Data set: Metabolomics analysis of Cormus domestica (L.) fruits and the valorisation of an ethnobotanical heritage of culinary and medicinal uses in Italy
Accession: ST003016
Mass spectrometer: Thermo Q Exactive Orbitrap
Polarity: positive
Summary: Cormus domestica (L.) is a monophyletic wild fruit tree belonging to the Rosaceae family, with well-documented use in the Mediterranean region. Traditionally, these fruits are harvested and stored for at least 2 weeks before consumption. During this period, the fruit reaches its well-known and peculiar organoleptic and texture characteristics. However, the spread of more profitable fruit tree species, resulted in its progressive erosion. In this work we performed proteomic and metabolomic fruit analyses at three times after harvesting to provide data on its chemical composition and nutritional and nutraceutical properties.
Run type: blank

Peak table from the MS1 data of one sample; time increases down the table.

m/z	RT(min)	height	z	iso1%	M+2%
362.1805	6.81	7.3e5	-	-	-
269.0992	6.81	4.5e5	-	-	-
293.1720	6.81	4.5e5	-	-	-
236.1674	6.82	1.1e6	-	-	-
295.1513	6.82	1.1e6	-	-	-
184.1329	6.82	1.0e6	-	-	-
331.2165	6.82	9.9e5	-	-	-
318.2274	6.82	2.9e5	-	-	-
271.1514	6.82	2.8e5	-	-	-
289.1771	6.82	4.0e5	-	-	-
206.1149	6.83	7.7e5	-	-	-
267.1952	6.83	4.3e5	-	-	-
255.1198	6.84	3.1e5	-	-	-
288.1050	6.84	3.0e5	-	-	-
327.1774	6.85	6.1e5	-	-	-
219.0471	6.86	8.5e5	-	-	-
241.0289	6.86	1.4e6	-	-	-
315.1775	6.86	8.8e5	-	-	-
153.0543	6.86	3.6e5	-	-	-
199.1329	6.86	3.1e5	-	-	-
241.1042	6.87	4.6e5	-	-	-
299.1098	6.87	4.0e5	-	-	-
213.1484	6.88	4.8e5	-	-	-
212.1067	6.88	3.5e5	-	-	-
221.1143	6.88	1.0e6	-	-	-
130.9649	6.88	5.7e5	-	-	-
263.1615	6.90	8.9e5	-	-	-
223.1689	6.90	7.7e5	-	-	-
299.1463	6.90	4.2e5	-	-	-
130.9649	6.92	5.8e5	-	-	-
179.1036	6.92	5.3e5	-	-	-
285.1670	6.93	3.1e5	-	-	-
203.1036	6.94	4.0e5	-	-	-
277.1407	6.94	1.4e6	1	14	-
181.1222	6.94	8.7e5	-	-	-
139.0385	6.95	3.0e5	-	-	-
238.1410	6.96	3.3e5	-	-	-
216.1591	6.97	4.9e5	-	-	-
305.1719	6.97	3.1e5	-	-	-
253.1406	6.99	1.0e6	-	-	-
193.1193	6.99	7.7e5	-	-	-
302.2323	7.00	4.2e5	-	-	-
231.1588	7.00	3.8e5	-	-	-
153.0543	7.00	3.6e5	-	-	-
274.2010	7.00	4.2e5	-	-	-
264.2319	7.00	3.3e5	-	-	-
191.1037	7.01	6.2e5	-	-	-
329.1568	7.03	5.6e5	-	-	-
315.0590	7.03	3.8e5	-	-	-
97.0283	7.03	2.8e5	-	-	-
236.1853	7.03	1.9e6	-	-	-
234.1696	7.03	1.8e6	-	-	-
266.1961	7.03	1.5e6	-	-	-
280.2116	7.03	1.1e6	-	-	-
248.1853	7.03	7.4e5	-	-	-
257.2664	7.03	7.3e5	-	-	-
313.0621	7.03	6.6e5	-	-	-
307.0684	7.03	3.7e5	-	-	-
153.0541	7.03	3.5e5	-	-	-
252.1800	7.03	3.4e5	-	-	-
145.1221	7.04	1.3e6	-	-	-
431.2611	7.04	9.7e5	-	-	-
273.1181	7.04	6.4e5	-	-	-
149.0807	7.04	5.5e5	-	-	-
336.0863	7.04	4.0e5	-	-	-
237.1457	7.04	8.3e5	-	-	-
163.1326	7.04	6.1e5	-	-	-
261.1457	7.04	5.7e5	-	-	-
155.0467	7.04	5.1e5	-	-	-
305.0678	7.04	3.9e5	-	-	-
233.0910	7.05	1.5e6	-	-	-
191.0226	7.05	3.3e5	-	-	-
98.9840	7.05	1.4e6	-	-	-
153.0527	7.06	3.3e5	-	-	-
219.1349	7.07	4.1e5	-	-	-
211.1090	7.07	1.1e6	-	-	-
263.1251	7.08	2.7e5	-	-	-
177.0882	7.09	1.4e6	-	-	-
97.1010	7.10	4.9e5	-	-	-
305.1719	7.10	4.0e5	-	-	-
233.1144	7.10	3.9e5	-	-	-
130.9650	7.11	6.7e5	-	-	-
211.1299	7.12	6.6e5	-	-	-
139.0387	7.12	3.0e5	-	-	-
230.1748	7.16	3.5e5	-	-	-
265.1772	7.16	3.7e5	-	-	-
217.1194	7.17	7.6e5	-	-	-
178.1587	7.17	3.8e5	-	-	-
159.1166	7.17	3.5e5	-	-	-
153.0544	7.18	3.5e5	-	-	-
315.1775	7.19	5.3e5	-	-	-
302.2323	7.20	5.7e5	-	-	-
123.0802	7.21	1.8e6	-	-	-
239.1639	7.21	1.6e6	1	16	-
221.1534	7.21	5.5e5	-	-	-
130.9650	7.21	6.3e5	-	-	-
300.2166	7.21	4.1e5	-	-	-
277.1408	7.22	1.3e6	1	19	-
185.1172	7.22	6.2e5	-	-	-
247.0912	7.22	4.8e5	-	-	-
